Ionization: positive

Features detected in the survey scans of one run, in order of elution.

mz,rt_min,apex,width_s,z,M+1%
135.102,28.50,2.3e5,110,-,-
140.995,28.50,2.0e5,107,-,-
251.185,28.50,1.8e5,19,-,-
275.164,28.55,4.4e5,63,-,-
157.083,28.55,3.5e5,75,-,-
214.119,28.55,2.0e5,50,-,-
142.991,28.55,1.8e5,35,-,-
186.981,28.60,6.7e5,44,-,-
364.780,28.60,6.0e5,13,-,-
284.911,28.60,5.3e5,31,-,-
214.119,28.60,5.2e5,50,-,-
241.884,28.60,3.5e5,38,-,-
202.996,28.66,3.8e5,31,-,-
391.342,28.66,2.8e5,19,-,-
182.190,28.66,2.8e5,38,-,-
182.962,28.66,2.4e5,63,-,-
159.969,28.66,2.2e5,60,-,-
171.099,28.66,2.0e5,47,-,-
149.519,28.66,1.8e5,56,-,-
141.983,28.66,1.7e5,41,-,-
186.058,28.71,7.4e5,35,-,-
228.161,28.71,4.8e5,69,-,-
215.139,28.71,4.5e5,31,-,-
355.282,28.71,4.1e5,19,-,-
225.091,28.71,3.8e5,19,-,-
229.097,28.71,3.6e5,41,-,-
236.131,28.71,3.6e5,60,-,-
406.353,28.71,3.4e5,60,-,-
287.157,28.71,3.4e5,110,-,-
279.159,28.71,3.3e5,50,-,-
174.006,28.71,1.6e5,31,-,-
216.653,28.76,5.7e5,13,2,30
188.054,28.76,5.4e5,22,-,-
225.161,28.76,3.7e5,82,-,-
182.985,28.76,2.6e5,75,-,-
359.743,28.76,2.3e5,19,-,-
456.353,28.76,2.2e5,50,-,-
178.129,28.76,1.7e5,19,-,-
539.856,28.81,3.8e5,56,-,-
141.959,28.81,3.4e5,53,-,-
206.631,28.81,3.2e5,35,-,-
289.274,28.81,3.1e5,22,-,-
170.096,28.81,2.8e5,25,-,-
286.906,28.81,2.6e5,31,-,-
237.185,28.81,2.5e5,28,-,-
292.586,28.81,2.2e5,63,-,-
186.118,28.81,2.2e5,69,-,-
113.060,28.81,2.1e5,31,-,-
188.053,28.81,2.0e5,28,-,-
307.248,28.81,1.9e5,47,-,-
165.991,28.81,1.7e5,41,-,-
236.669,28.87,3.6e5,50,-,-
157.084,28.87,3.5e5,28,-,-
391.284,28.92,3.9e5,31,-,-
243.884,28.92,3.5e5,88,-,-
203.081,28.92,2.8e5,72,-,-
207.150,28.92,2.6e5,31,-,-
223.063,28.92,2.3e5,47,-,-
484.384,28.92,1.8e5,47,-,-
218.024,28.97,7.4e5,38,-,-
284.911,28.97,7.0e5,38,-,-
275.164,28.97,4.8e5,31,-,-
293.175,28.97,4.5e5,25,-,-
203.085,28.97,4.0e5,44,-,-
365.281,28.97,3.2e5,53,-,-
226.159,28.97,2.5e5,94,-,-
215.125,28.97,2.3e5,47,-,-
510.403,29.02,3.3e5,38,-,-
182.962,29.02,2.8e5,31,-,-
482.813,29.02,2.7e5,28,-,-
188.053,29.02,2.5e5,44,-,-
251.185,29.02,2.2e5,44,-,-
1496.417,29.02,1.9e5,28,-,-
176.952,29.02,1.5e5,19,-,-
292.084,29.07,6.1e5,63,2,34
383.254,29.07,5.2e5,25,-,-
229.141,29.07,5.1e5,69,-,-
526.880,29.07,2.9e5,44,-,-
219.156,29.07,2.2e5,72,-,-
216.653,29.13,6.7e5,63,-,-
188.054,29.13,6.3e5,19,-,-
448.350,29.13,4.7e5,22,-,-
198.642,29.13,2.7e5,141,-,-
174.957,29.13,2.4e5,28,-,-
156.011,29.13,2.1e5,56,-,-
361.743,29.18,2.4e5,35,-,-
220.003,29.18,2.3e5,53,-,-
159.019,29.18,2.2e5,41,-,-
145.542,29.23,6.3e5,13,-,-
218.024,29.23,4.8e5,19,-,-
275.164,29.23,4.1e5,22,-,-
365.281,29.23,3.6e5,41,-,-
539.855,29.23,3.4e5,28,-,-
510.905,29.23,2.5e5,47,-,-
482.312,29.23,2.3e5,22,-,-
141.983,29.23,2.3e5,41,-,-
241.884,29.23,2.1e5,44,-,-
117.960,29.23,2.0e5,25,-,-
378.264,29.28,6.2e5,16,-,-
382.758,29.28,2.9e5,25,-,-
183.078,29.28,1.9e5,19,-,-
200.972,29.28,1.8e5,47,-,-
273.167,29.34,4.4e5,53,-,-
144.982,29.34,3.8e5,60,-,-
392.279,29.34,3.5e5,19,-,-
529.380,29.34,3.1e5,35,-,-
228.663,29.34,1.9e5,19,-,-
383.254,29.39,6.8e5,22,2,32
284.222,29.39,4.8e5,13,-,-
188.054,29.39,4.0e5,19,-,-
253.644,29.39,2.5e5,41,-,-
113.060,29.39,2.4e5,22,-,-
117.960,29.39,1.8e5,28,-,-
368.301,29.39,1.6e5,35,-,-
182.190,29.44,4.1e5,19,-,-
216.652,29.44,3.8e5,47,2,45
383.219,29.44,3.7e5,19,-,-
203.971,29.44,3.3e5,44,-,-
201.102,29.44,2.4e5,47,-,-
227.663,29.44,2.2e5,31,-,-
447.082,29.44,2.2e5,28,-,-
145.542,29.49,7.2e5,44,-,-
528.878,29.49,4.6e5,41,-,-
355.070,29.49,3.2e5,19,-,-
539.856,29.55,4.4e5,16,-,-
393.263,29.55,3.7e5,44,-,-
179.070,29.55,2.4e5,25,-,-
170.096,29.55,2.2e5,38,-,-
216.615,29.55,2.1e5,22,-,-
419.087,29.60,7.7e5,216,-,-
220.039,29.60,7.6e5,19,-,-
215.125,29.60,2.1e5,28,-,-
234.632,29.60,1.9e5,25,-,-
420.319,29.65,6.6e5,35,-,-
401.287,29.65,1.8e5,22,-,-
528.381,29.75,6.2e5,47,-,-
188.054,29.81,7.7e5,28,-,-
